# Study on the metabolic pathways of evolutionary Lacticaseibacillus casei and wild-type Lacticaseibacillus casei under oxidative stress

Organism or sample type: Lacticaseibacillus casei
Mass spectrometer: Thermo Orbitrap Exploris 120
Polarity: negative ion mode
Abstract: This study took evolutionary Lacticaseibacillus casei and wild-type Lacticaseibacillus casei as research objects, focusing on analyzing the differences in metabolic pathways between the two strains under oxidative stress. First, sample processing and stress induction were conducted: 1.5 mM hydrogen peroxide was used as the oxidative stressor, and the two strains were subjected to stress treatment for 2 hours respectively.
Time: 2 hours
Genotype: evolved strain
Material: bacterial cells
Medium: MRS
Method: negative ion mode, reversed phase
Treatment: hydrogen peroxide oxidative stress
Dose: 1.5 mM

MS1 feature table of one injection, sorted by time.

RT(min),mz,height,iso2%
0.59,527.9341,9.5e5,-
0.59,502.9324,5.8e5,-
0.59,487.1064,5.5e5,-
0.59,422.8490,2.6e6,-
0.59,307.9977,2.2e6,-
0.59,361.0507,2.2e6,-
0.59,286.8745,2.0e6,-
0.59,323.9716,2.0e6,-
0.59,178.0722,1.9e6,-
0.59,237.9737,1.7e6,-
0.59,558.8248,1.6e6,-
0.59,187.9968,1.5e6,-
0.59,377.0245,1.4e6,-
0.59,375.9850,1.1e6,-
0.59,418.9711,9.4e5,-
0.59,186.9391,6.8e5,-
0.59,486.9580,6.3e5,-
0.59,229.0449,4.9e5,-
0.60,119.0349,3.4e6,-
0.60,180.9311,3.1e6,-
0.60,186.0386,2.3e6,-
0.60,193.0732,2.1e6,-
0.60,258.0701,1.2e6,-
0.60,300.9322,8.9e5,-
0.60,202.0834,3.3e6,-
0.60,489.0174,3.0e6,-
0.60,161.0569,2.9e6,-
0.60,205.0831,2.7e6,-
0.60,74.0247,2.7e6,-
0.60,202.0123,1.8e6,-
0.60,188.0677,1.5e6,-
0.60,232.0940,1.4e6,-
0.60,114.0197,8.8e5,-
0.60,214.8919,8.0e5,-
0.60,160.0617,7.3e5,-
0.60,237.0552,5.2e5,-
0.61,88.0404,3.3e6,-
0.61,250.0934,2.7e6,-
0.61,363.9816,2.7e6,-
0.61,668.7743,2.4e6,-
0.61,369.0582,2.3e6,-
0.61,586.9941,2.2e6,-
0.61,572.0089,1.6e6,-
0.61,236.0777,1.3e6,-
0.61,162.0410,1.3e6,-
0.61,115.0037,1.1e6,-
0.61,275.1250,1.1e6,-
0.61,216.0286,7.5e5,-
0.61,391.0759,3.0e6,-
0.61,312.0256,2.8e6,-
0.61,128.0353,2.7e6,-
0.61,565.0126,2.6e6,-
0.61,246.0734,2.2e6,-
0.61,272.0653,2.0e6,-
0.61,293.0991,2.0e6,-
0.61,124.0074,1.9e6,-
0.61,102.0561,1.9e6,-
0.61,182.0129,1.9e6,-
0.61,608.8363,1.9e6,-
0.61,164.0388,1.7e6,-
0.61,221.9844,1.4e6,-
0.61,296.8951,1.3e6,-
0.61,711.2204,1.3e6,-
0.61,558.0617,1.1e6,-
0.61,174.0886,6.9e5,-
0.62,386.1306,2.4e6,-
0.62,392.0601,1.5e6,-
0.62,242.0800,1.4e6,-
0.62,460.0627,1.2e6,-
0.62,286.0600,8.9e5,-
0.62,624.8102,7.1e5,-
0.62,229.0120,2.7e6,-
0.62,648.0035,2.4e6,-
0.62,322.0548,2.0e6,-
0.62,300.0491,1.6e6,-
0.62,287.0287,1.5e6,-
0.62,341.9999,1.4e6,-
0.62,258.0385,1.4e6,-
0.62,176.0566,1.2e6,-
0.62,344.0502,1.1e6,-
0.62,549.1680,1.1e6,-
0.62,959.1460,9.8e5,-
0.62,239.0344,8.7e5,-
0.63,262.0156,3.2e6,-
0.63,280.1038,2.9e6,-
0.63,453.1017,2.9e6,-
0.63,292.0442,2.3e6,-
0.63,292.0723,2.0e6,-
0.63,634.0565,1.4e6,-
0.63,627.9385,1.3e6,-
0.63,278.0270,8.5e5,-
0.63,171.0065,3.0e6,-
0.63,605.9564,2.8e6,-
0.63,410.0024,2.7e6,-
0.63,233.0780,2.7e6,-
0.63,424.0682,2.0e6,-
0.63,558.0389,1.3e6,-
0.63,168.9907,1.3e6,-
0.63,247.0580,1.2e6,-
0.63,260.0260,9.3e5,-
